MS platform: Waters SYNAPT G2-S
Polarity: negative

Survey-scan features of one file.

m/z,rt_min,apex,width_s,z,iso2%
411.202,7.17,1.4e3,6,-,-
319.122,7.17,8.1e2,13,-,-
308.126,7.17,7.3e2,6,-,-
299.056,7.17,5.3e2,10,-,-
395.139,7.17,4.0e2,9,-,-
371.171,7.17,2.9e2,8,-,-
575.084,7.17,2.7e2,9,-,-
361.002,7.19,2.5e3,8,1,-
364.997,7.19,2.4e3,10,-,-
293.137,7.19,1.1e3,5,-,-
349.038,7.19,7.6e2,9,-,-
263.128,7.19,6.7e2,9,-,-
415.197,7.19,6.1e2,9,-,-
361.129,7.19,5.9e2,7,-,-
291.035,7.19,5.8e2,9,-,-
346.169,7.19,5.6e2,12,-,-
301.080,7.19,4.8e2,13,-,-
337.163,7.19,4.7e2,7,-,-
313.074,7.19,4.4e2,8,-,-
275.005,7.20,4.5e3,10,1,12
289.020,7.20,4.1e3,9,1,11
295.154,7.20,2.7e3,8,-,-
277.020,7.20,1.4e3,11,-,-
425.180,7.20,1.3e3,6,-,-
223.133,7.20,1.1e3,7,-,-
281.045,7.20,7.2e2,8,-,-
405.263,7.20,6.4e2,7,-,-
397.059,7.20,5.1e2,9,-,-
228.009,7.20,3.9e2,11,-,-
421.098,7.20,3.6e2,8,-,-
415.232,7.20,3.6e2,4,-,-
343.085,7.20,3.1e2,10,-,-
363.017,7.22,4.1e3,9,-,-
345.190,7.22,5.9e2,5,-,-
473.325,7.22,5.6e2,4,-,-
666.316,7.22,4.7e2,12,-,-
405.155,7.22,3.8e2,5,-,-
269.082,7.22,3.0e2,4,-,-
525.034,7.24,3.7e3,56,1,15
195.138,7.24,3.4e3,5,-,-
333.191,7.24,1.7e3,6,-,-
342.137,7.24,1.5e3,19,1,-
357.191,7.24,9.1e2,4,-,-
197.154,7.24,4.9e2,5,-,-
391.013,7.24,4.2e2,11,-,-
573.129,7.24,3.6e2,21,-,-
359.167,7.24,3.3e2,13,-,-
328.122,7.26,3.2e3,7,1,-
553.102,7.26,1.8e3,30,1,21
228.160,7.26,1.5e3,4,-,-
348.185,7.26,3.9e2,4,-,-
279.125,7.26,3.9e2,13,-,-
240.160,7.27,4.0e3,4,-,-
514.284,7.27,1.5e3,10,1,-
413.217,7.27,1.1e3,7,-,-
231.032,7.27,9.2e2,10,-,-
514.073,7.27,6.5e2,49,-,-
257.011,7.27,6.3e2,10,-,-
202.983,7.27,6.1e2,8,-,-
411.977,7.27,3.2e2,26,-,-
259.009,7.27,2.6e2,7,-,-
283.060,7.29,2.2e3,9,-,-
290.142,7.29,2.0e3,9,1,-
369.191,7.29,1.7e3,6,1,-
141.972,7.29,1.0e3,14,-,-
225.149,7.29,7.1e2,4,-,-
273.076,7.29,6.6e2,11,-,-
314.106,7.29,5.5e2,8,-,-
306.170,7.29,3.0e2,7,-,-
501.229,7.29,2.9e2,14,-,-
588.208,7.29,2.9e2,20,-,-
267.065,7.31,5.1e3,7,1,-
288.000,7.31,2.3e3,10,1,11
252.160,7.31,1.9e3,5,-,-
254.997,7.31,1.9e3,8,-,-
252.042,7.31,1.8e3,7,-,-
243.159,7.31,1.2e3,3,-,-
175.024,7.31,9.5e2,5,-,-
223.170,7.31,8.4e2,4,-,-
384.159,7.31,6.6e2,8,-,-
223.039,7.31,4.4e2,6,-,-
296.186,7.31,4.3e2,10,-,-
323.152,7.31,4.0e2,15,-,-
182.998,7.31,2.9e2,9,-,-
478.211,7.32,6.4e2,8,-,-
365.196,7.32,6.0e2,7,-,-
175.040,7.32,5.4e2,11,-,-
279.162,7.32,4.7e2,11,-,-
297.078,7.32,4.0e2,8,-,-
377.032,7.35,1.4e3,8,-,-
393.027,7.35,1.1e3,8,1,-
268.154,7.35,9.7e2,6,-,-
314.051,7.35,9.7e2,8,-,-
487.305,7.35,6.2e2,4,-,-
527.041,7.35,5.8e2,9,-,-
547.016,7.35,5.1e2,20,-,-
321.131,7.35,4.3e2,9,-,-
367.012,7.35,4.0e2,10,-,-
337.130,7.35,3.0e2,8,-,-
267.160,7.35,2.7e2,7,-,-
383.025,7.37,5.9e2,13,-,-
496.274,7.37,3.3e2,9,-,-
283.023,7.37,2.9e2,11,-,-
515.070,7.37,2.7e2,7,-,-
227.128,7.39,3.9e3,3,-,-
353.196,7.39,2.2e3,3,-,-
264.124,7.39,1.2e3,8,-,-
533.232,7.39,1.1e3,7,1,-
383.027,7.39,8.5e2,7,-,-
113.024,7.39,6.9e2,9,-,-
178.983,7.39,6.0e2,4,-,-
251.095,7.39,5.5e2,10,-,-
183.138,7.39,5.4e2,7,-,-
393.154,7.39,4.7e2,8,-,-
312.129,7.39,3.3e2,11,-,-
322.115,7.39,2.9e2,7,-,-
469.168,7.39,2.9e2,18,-,-
491.156,7.40,5.1e3,4,-,-
283.060,7.40,4.5e3,4,-,-
285.039,7.40,4.0e3,8,1,-
363.180,7.40,3.9e3,16,1,-
344.153,7.40,3.1e3,9,-,-
353.123,7.40,2.6e3,6,-,-
309.133,7.40,2.3e3,10,1,-
501.165,7.40,1.1e3,4,-,-
470.185,7.40,1.0e3,9,-,-
473.132,7.40,9.5e2,3,-,-
268.038,7.40,7.5e2,4,-,-
353.033,7.40,7.1e2,8,-,-
362.982,7.40,5.5e2,8,-,-
195.068,7.40,4.8e2,4,-,-
302.142,7.40,3.9e2,12,-,-
381.194,7.40,3.2e2,10,-,-
295.117,7.40,2.9e2,5,-,-
380.974,7.42,3.3e3,6,1,8
301.018,7.42,5.4e2,6,-,-
447.238,7.42,4.9e2,6,-,-
379.211,7.42,4.4e2,9,-,-
413.035,7.42,3.7e2,7,-,-
473.140,7.42,3.1e2,9,-,-
407.007,7.44,1.6e3,10,1,-
199.996,7.44,7.2e2,78,-,-
381.975,7.44,5.0e2,9,-,-
561.255,7.44,4.5e2,6,-,-
956.442,7.44,3.3e2,12,-,-
382.197,7.44,3.2e2,3,-,-
305.140,7.44,2.6e2,6,-,-
357.191,7.46,7.9e2,4,-,-
376.996,7.46,6.3e2,13,-,-
481.174,7.46,5.8e2,4,-,-
499.177,7.46,3.0e2,8,-,-
499.306,7.47,1.9e3,5,-,-
239.165,7.47,1.6e3,4,-,-
387.145,7.47,4.4e2,5,-,-
367.174,7.47,3.4e2,11,-,-
299.055,7.49,4.5e3,11,1,4
284.032,7.49,9.5e2,12,-,-
525.245,7.49,8.8e2,6,1,-
319.116,7.49,6.7e2,6,-,-
207.069,7.51,1.3e3,12,1,-
349.038,7.51,1.1e3,7,-,-
233.117,7.51,4.5e2,8,-,-
637.298,7.51,4.0e2,4,-,-
956.470,7.51,2.7e2,8,-,-
361.164,7.54,6.1e2,12,-,-
389.195,7.54,4.2e2,7,-,-
392.991,7.54,3.6e2,8,-,-
183.102,7.55,3.9e3,7,1,-
329.105,7.55,3.2e3,7,1,10
353.105,7.55,8.2e2,7,-,-
311.222,7.55,6.1e2,5,-,-
193.088,7.55,5.6e2,17,-,-
251.090,7.55,5.2e2,8,-,-
405.191,7.55,2.8e2,7,-,-
349.165,7.57,2.5e3,20,1,-
174.955,7.57,6.2e2,37,-,-
499.219,7.57,4.1e2,13,-,-
270.051,7.57,3.8e2,9,-,-
403.190,7.57,3.5e2,9,-,-
370.169,7.57,3.0e2,10,-,-
368.036,7.57,2.8e2,5,-,-
513.071,7.59,2.6e3,107,-,-
395.207,7.59,2.5e3,4,-,-
499.174,7.59,4.8e2,18,-,-
335.185,7.59,4.0e2,10,-,-
385.222,7.60,1.0e3,3,1,-
383.207,7.60,8.9e2,5,-,-
130.966,7.60,2.9e2,31,-,-
359.062,7.62,2.7e3,6,1,14
309.100,7.62,1.3e3,15,1,-
358.132,7.62,6.4e2,10,-,-
313.111,7.62,6.3e2,10,-,-
777.369,7.64,5.0e2,39,1,-
529.066,7.64,4.2e2,11,-,-
362.170,7.64,2.7e2,9,-,-
309.170,7.66,7.3e2,9,1,16
311.150,7.66,6.9e2,7,-,-
343.049,7.66,6.6e2,10,-,-
243.196,7.66,5.6e2,3,-,-
527.039,7.66,4.0e2,3,-,-
